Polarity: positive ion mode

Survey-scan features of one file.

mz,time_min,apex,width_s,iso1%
786.595,6.31,4.5e3,31,-
296.621,6.31,4.5e3,4,-
566.302,6.31,4.5e3,2,-
797.472,6.31,3.8e3,2,88
184.072,6.32,1.7e4,4,-
603.409,6.32,1.1e4,4,-
502.286,6.32,1.0e4,3,41
340.290,6.32,1.0e4,4,-
475.214,6.32,1.0e4,4,-
524.296,6.32,1.0e4,3,33
620.688,6.32,9.5e3,3,-
557.798,6.32,8.6e3,3,46
277.665,6.32,7.4e3,5,33
641.362,6.32,6.9e3,4,36
619.259,6.32,5.5e3,3,41
321.185,6.32,4.4e3,4,-
570.263,6.32,4.0e3,4,-
525.300,6.32,4.0e3,3,-
277.154,6.33,1.5e4,5,-
82.013,6.33,4.2e3,2,-
576.655,6.33,1.3e4,2,-
528.321,6.33,9.2e3,3,58
435.304,6.33,8.4e3,2,45
424.339,6.33,4.4e3,3,-
559.382,6.34,1.6e4,4,-
576.650,6.34,1.4e4,3,-
604.437,6.34,1.3e4,4,31
606.308,6.34,8.3e3,4,32
306.127,6.34,4.1e3,6,29
522.589,6.34,3.9e3,3,-
422.322,6.34,2.3e4,2,21
400.705,6.34,2.2e4,2,16
299.168,6.34,6.2e3,6,-
363.247,6.34,3.8e3,5,-
560.410,6.35,1.9e4,3,27
532.618,6.35,1.6e4,3,-
400.808,6.35,7.8e3,2,-
341.268,6.35,4.4e3,2,-
515.356,6.35,2.1e4,3,-
365.135,6.35,1.0e4,9,24
555.296,6.35,5.8e3,4,-
595.276,6.35,4.6e3,4,-
322.631,6.35,3.9e3,3,50
553.311,6.36,8.5e3,4,33
555.291,6.36,6.3e3,6,25
611.248,6.36,4.5e3,6,-
399.249,6.36,2.4e4,3,-
408.291,6.36,4.7e3,3,-
237.002,6.36,4.1e3,4,-
516.385,6.37,2.3e4,4,26
509.285,6.37,8.2e3,3,27
488.586,6.37,6.2e3,3,-
437.200,6.37,5.6e3,6,-
255.144,6.37,4.4e3,3,33
383.278,6.37,2.7e4,4,-
271.154,6.37,1.0e4,5,18
255.942,6.37,8.8e3,6,-
405.467,6.37,7.8e3,3,-
465.261,6.37,6.4e3,4,27
315.179,6.37,5.2e3,4,-
255.140,6.37,3.9e3,4,-
227.127,6.37,3.7e3,6,-
449.506,6.37,3.7e3,3,-
384.307,6.38,1.4e4,5,-
82.014,6.38,5.3e3,9,-
317.209,6.38,1.9e4,4,20
356.277,6.38,5.9e3,6,-
369.348,6.38,4.9e3,6,-
371.269,6.38,4.5e3,6,33
217.104,6.38,4.3e3,12,-
377.209,6.38,4.1e3,2,-
229.139,6.39,4.0e3,5,-
126.990,6.39,3.9e3,8,-
231.907,6.39,5.0e3,8,-
303.231,6.40,8.5e3,3,21
327.240,6.40,5.6e3,6,-
327.245,6.41,6.4e3,4,22
236.999,6.41,4.0e3,3,-
284.330,6.42,1.8e4,3,-
470.383,6.42,1.2e4,4,-
225.911,6.42,5.7e3,20,-
316.230,6.42,2.4e4,4,-
329.245,6.42,7.2e3,6,25
301.609,6.43,7.4e3,4,39
268.636,6.43,6.7e3,3,-
586.240,6.43,5.8e3,3,-
305.246,6.43,4.8e3,4,-
287.608,6.43,4.1e3,4,-
587.160,6.43,4.0e3,3,30
564.260,6.43,3.8e3,3,-
448.339,6.44,2.3e4,3,-
251.642,6.44,1.5e4,3,41
536.227,6.44,8.4e3,4,-
372.346,6.44,7.9e3,4,26
389.266,6.44,6.1e3,3,23
480.705,6.44,2.5e4,3,-
498.229,6.44,1.4e4,4,-
459.243,6.44,1.3e4,4,-
457.203,6.44,1.3e4,3,-
308.295,6.44,9.5e3,4,24
480.822,6.44,8.4e3,2,35
581.249,6.44,6.3e3,3,-
252.643,6.44,3.7e3,4,-
426.731,6.45,9.7e3,2,-
997.555,6.45,8.5e3,3,-
252.142,6.45,5.7e3,3,-
539.276,6.45,7.8e3,3,56
512.314,6.45,6.2e3,3,64
531.291,6.45,3.9e3,3,53
476.376,6.46,5.6e3,3,35
478.278,6.46,2.0e4,3,45
314.643,6.46,8.4e3,5,47
528.364,6.46,8.0e3,3,-
955.542,6.46,7.0e3,3,44
497.249,6.46,6.9e3,3,-
282.652,6.46,5.2e3,2,-
272.669,6.47,2.8e4,3,42
629.314,6.47,2.4e4,4,23
524.002,6.47,1.2e4,2,-
273.667,6.47,6.9e3,3,-
417.237,6.47,6.9e3,4,-
284.292,6.47,6.3e3,3,-
544.761,6.47,6.1e3,3,-
331.126,6.47,5.8e3,4,-
612.316,6.47,4.8e3,3,-
271.650,6.47,4.7e3,3,43
518.774,6.47,4.7e3,3,-
645.276,6.47,4.7e3,3,40
438.678,6.47,2.2e4,3,11
266.284,6.47,1.8e4,4,19
184.073,6.47,8.3e3,2,-
491.310,6.47,7.0e3,3,30
239.633,6.47,6.9e3,4,-
257.601,6.47,6.9e3,3,-
644.260,6.47,5.5e3,3,-
247.630,6.47,4.8e3,3,-
457.775,6.47,4.7e3,3,-
290.639,6.47,4.4e3,4,-
533.843,6.47,4.0e3,2,-
628.291,6.47,4.0e3,4,-
510.286,6.47,4.0e3,2,-
364.261,6.47,3.7e3,3,-
322.632,6.48,2.1e4,5,34
623.296,6.48,1.6e4,5,28
289.658,6.48,1.5e4,2,34
456.215,6.48,1.2e4,4,-
590.329,6.48,8.3e3,5,38
438.786,6.48,7.7e3,2,-
420.285,6.48,6.6e3,4,-
369.352,6.48,4.7e3,6,-
552.322,6.48,4.6e3,3,74
628.283,6.48,4.0e3,5,-
566.313,6.48,3.9e3,4,-
261.157,6.48,6.1e3,4,-
251.152,6.48,3.7e3,4,-
474.227,6.49,7.5e3,2,-
400.302,6.49,5.5e3,6,28
451.210,6.49,3.7e3,5,-
506.278,6.49,9.4e3,5,35
525.300,6.50,1.2e4,5,-
530.324,6.50,3.7e3,4,-
428.333,6.50,8.2e3,18,-
298.038,6.51,2.5e4,2,-
284.295,6.51,2.5e4,2,-
321.211,6.51,1.7e4,3,-
188.918,6.51,1.6e4,2,-
198.939,6.51,1.5e4,1,-
332.331,6.51,1.4e4,3,-
101.948,6.51,1.1e4,2,-
338.341,6.51,1.1e4,2,-
255.945,6.51,8.1e3,5,-
77.038,6.51,6.0e3,2,-
100.111,6.51,4.6e3,1,-
493.313,6.52,2.6e4,47,-
562.244,6.52,7.9e3,6,-
548.373,6.52,4.2e3,3,33
572.370,6.52,1.1e4,4,30
363.320,6.52,6.4e3,4,-
414.358,6.53,1.4e4,3,-
300.992,6.53,9.9e3,6,17
239.966,6.53,6.8e3,29,-
406.273,6.54,1.6e4,4,21
259.153,6.54,4.0e3,4,-
301.140,6.55,9.6e3,5,18
399.180,6.55,9.2e3,3,-
383.406,6.55,5.2e3,3,-
342.334,6.55,1.6e4,3,23
229.142,6.55,4.0e3,4,-
411.094,6.56,2.6e4,3,34
272.933,6.56,5.0e3,1,-
371.100,6.56,4.7e3,3,38
355.070,6.56,4.1e3,3,-
510.355,6.57,1.1e4,7,-
637.262,6.57,7.6e3,6,-
326.377,6.57,5.2e3,3,-
369.348,6.57,4.1e3,5,-
317.207,6.57,3.8e3,33,-
621.297,6.58,6.1e3,8,-
319.136,6.58,4.6e3,6,34
709.491,6.58,3.9e3,3,-
236.999,6.58,3.8e3,10,-
184.002,6.59,8.8e3,32,-
165.046,6.59,4.2e3,11,-
440.408,6.60,7.4e3,3,33
414.357,6.61,1.8e4,3,23
151.035,6.61,4.5e3,21,-
824.532,6.61,4.2e3,4,50
506.326,6.61,1.8e4,3,-
292.301,6.61,4.6e3,5,-
234.040,6.61,4.5e3,23,-
251.636,6.62,2.4e4,5,23
464.531,6.62,1.6e4,3,-
441.208,6.62,4.0e3,7,-
486.294,6.62,2.6e4,4,24
459.218,6.62,2.6e4,5,18
502.260,6.62,1.7e4,4,24
482.233,6.62,7.0e3,7,-
273.663,6.63,1.3e4,4,37
293.664,6.63,1.3e4,3,31
530.355,6.63,5.7e3,4,25
82.015,6.63,5.5e3,40,-
570.350,6.64,7.6e3,3,29
309.280,6.64,4.8e3,2,-
854.578,6.64,7.4e3,4,43
780.512,6.64,6.1e3,4,40
468.308,6.65,1.9e4,3,22
232.927,6.65,4.5e3,4,-
810.558,6.66,1.4e4,4,41
736.484,6.66,8.6e3,2,41
297.238,6.67,3.7e3,7,-
440.372,6.67,3.9e3,4,-
766.528,6.68,2.5e4,4,37
125.083,6.68,7.0e3,6,-
274.653,6.68,6.5e3,3,34
669.413,6.68,4.5e3,12,-
538.336,6.68,4.2e3,3,-
331.260,6.68,4.0e3,4,-
237.002,6.68,3.9e3,3,-
771.483,6.69,5.7e3,4,-
272.933,6.69,5.6e3,14,-
478.386,6.69,4.6e3,2,35
692.457,6.69,7.4e3,4,39
349.295,6.70,2.1e4,4,-
330.245,6.70,1.0e4,4,-
727.455,6.70,8.0e3,4,42
506.328,6.70,7.3e3,3,-
284.226,6.70,2.7e4,4,12
151.096,6.70,8.9e3,3,-
343.223,6.70,7.8e3,4,25
394.352,6.70,7.1e3,3,-
345.194,6.70,4.0e3,4,-
389.220,6.71,4.8e3,4,-
150.101,6.71,3.9e3,8,-
683.434,6.72,1.0e4,4,36
228.233,6.72,9.4e3,3,-
426.357,6.72,5.6e3,4,-
459.214,6.72,5.2e3,6,-
82.017,6.72,4.5e3,5,-
648.431,6.73,6.5e3,5,38
452.312,6.74,2.0e4,5,25
605.546,6.74,5.5e3,14,-
639.404,6.75,1.3e4,5,35
261.127,6.75,4.7e3,4,-
538.341,6.76,5.0e3,8,17
232.927,6.76,4.1e3,7,-
595.378,6.76,1.5e4,4,32
604.409,6.76,5.8e3,4,36
117.959,6.76,4.4e3,104,-
124.961,6.77,3.9e3,18,-
704.570,6.78,4.0e3,4,-
582.373,6.78,4.0e3,3,-
551.353,6.79,1.5e4,4,29
490.329,6.79,1.3e4,3,23
536.365,6.79,8.1e3,2,-
677.337,6.79,6.9e3,3,37
261.130,6.79,4.7e3,13,-
534.388,6.79,3.9e3,6,26
627.526,6.79,3.7e3,4,-
502.373,6.80,2.6e4,5,25
536.372,6.80,8.2e3,5,-
215.093,6.80,5.1e3,9,-
560.382,6.80,5.1e3,4,-
472.392,6.80,5.9e3,2,-
507.329,6.81,2.0e4,4,28
463.302,6.81,1.7e4,5,-
441.317,6.81,4.4e3,5,-
486.374,6.81,4.4e3,4,-
458.347,6.82,1.1e4,5,23
360.361,6.82,1.0e4,4,29
709.491,6.82,3.9e3,24,26
442.351,6.82,3.7e3,5,-
419.274,6.83,1.5e4,5,25
125.085,6.83,7.4e3,6,-
722.516,6.83,5.8e3,2,46
375.248,6.84,9.2e3,6,22
428.749,6.84,8.4e3,2,-
126.989,6.84,3.7e3,6,-
450.354,6.84,1.7e4,3,-
452.313,6.85,2.8e4,4,21
362.245,6.85,3.8e3,2,-
272.933,6.86,4.6e3,8,-
669.419,6.86,4.4e3,4,-
504.305,6.87,1.4e4,4,-
477.225,6.87,4.8e3,5,-
538.346,6.87,4.6e3,4,-
260.641,6.88,1.2e4,4,-
330.244,6.88,1.4e4,4,23
454.605,6.88,7.2e3,3,-
261.137,6.88,6.3e3,3,-
520.271,6.88,5.7e3,3,-
476.369,6.88,5.2e3,3,-
538.340,6.89,4.4e3,8,23
281.662,6.90,1.2e4,4,33
546.351,6.90,1.0e4,3,29
608.320,6.90,3.8e3,4,33
104.107,6.90,1.5e4,5,-
217.104,6.90,7.0e3,31,-
312.362,6.91,6.8e3,3,-
217.107,6.91,6.7e3,2,-
472.364,6.91,4.8e3,5,-
371.271,6.92,6.3e3,2,-
255.945,6.92,5.9e3,2,-
400.376,6.92,5.6e3,2,36
752.517,6.92,3.7e3,7,47
669.414,6.92,4.6e3,12,-
399.770,6.93,7.4e3,61,-
234.040,6.94,5.3e3,10,-
255.942,6.94,6.2e3,6,-
362.240,6.94,4.5e3,7,-
225.911,6.96,1.1e4,59,-
115.963,6.96,9.2e3,149,-
413.268,6.96,5.3e3,25,-
788.608,6.96,4.1e3,20,-
309.203,6.96,1.2e4,3,16
478.328,6.96,6.7e3,7,26
343.288,6.96,3.8e3,7,-
480.403,6.97,2.2e4,3,31
297.237,6.97,4.3e3,5,-
450.289,6.98,5.6e3,15,-
428.329,6.98,4.6e3,3,-
508.337,6.99,6.9e3,4,23
413.271,6.99,5.1e3,2,-
367.319,6.99,4.7e3,2,-
441.187,7.00,1.1e4,4,25
550.383,7.00,1.1e4,4,29
403.233,7.00,5.9e3,3,-
425.425,7.00,5.5e3,3,-
604.434,7.00,3.8e3,26,52
198.939,7.01,1.5e4,1,-
101.949,7.01,1.3e4,2,-
231.907,7.01,1.1e4,2,-
255.944,7.01,8.1e3,4,-
77.037,7.01,6.1e3,2,-
100.110,7.01,5.0e3,1,-
542.254,7.01,4.7e3,2,-
269.643,7.02,1.8e4,4,25
566.274,7.02,1.5e4,4,35
538.242,7.02,1.4e4,4,33
448.289,7.02,1.2e4,4,-
550.389,7.02,1.1e4,4,28
572.369,7.02,6.5e3,3,-
302.614,7.02,4.6e3,4,-
501.297,7.02,2.3e4,3,54
461.263,7.02,1.4e4,4,29
726.556,7.02,6.9e3,5,-
583.262,7.02,5.6e3,4,24
588.253,7.02,5.5e3,4,-
290.140,7.02,4.9e3,5,-
370.367,7.02,4.5e3,4,30
867.537,7.02,3.8e3,5,56
482.834,7.03,1.6e4,3,37
310.310,7.03,1.3e4,4,25
518.253,7.03,1.2e4,5,22
500.242,7.03,7.5e3,5,-
273.163,7.03,7.3e3,4,-
261.653,7.03,6.5e3,3,32
504.536,7.03,4.2e3,3,-
963.636,7.03,4.0e3,3,49
271.984,7.03,3.8e3,2,-
784.575,7.04,6.5e3,6,-
541.292,7.04,3.9e3,2,59
522.322,7.04,2.4e4,3,54
631.326,7.04,1.3e4,3,29
442.387,7.04,6.8e3,3,30
646.274,7.04,6.0e3,2,60
468.441,7.04,5.0e3,3,-
546.593,7.05,2.6e4,3,-
487.279,7.05,2.4e4,3,-
614.338,7.05,4.1e3,2,-
514.331,7.05,3.8e3,3,80
530.379,7.05,3.7e3,3,-
608.323,7.05,2.7e4,4,30
524.785,7.05,2.6e4,3,12
506.360,7.05,1.3e4,4,30
524.902,7.05,1.1e4,2,30
543.344,7.05,9.0e3,3,67
625.309,7.05,7.9e3,2,59
323.638,7.05,7.4e3,3,23
184.073,7.05,6.5e3,3,-
592.341,7.05,4.8e3,3,45
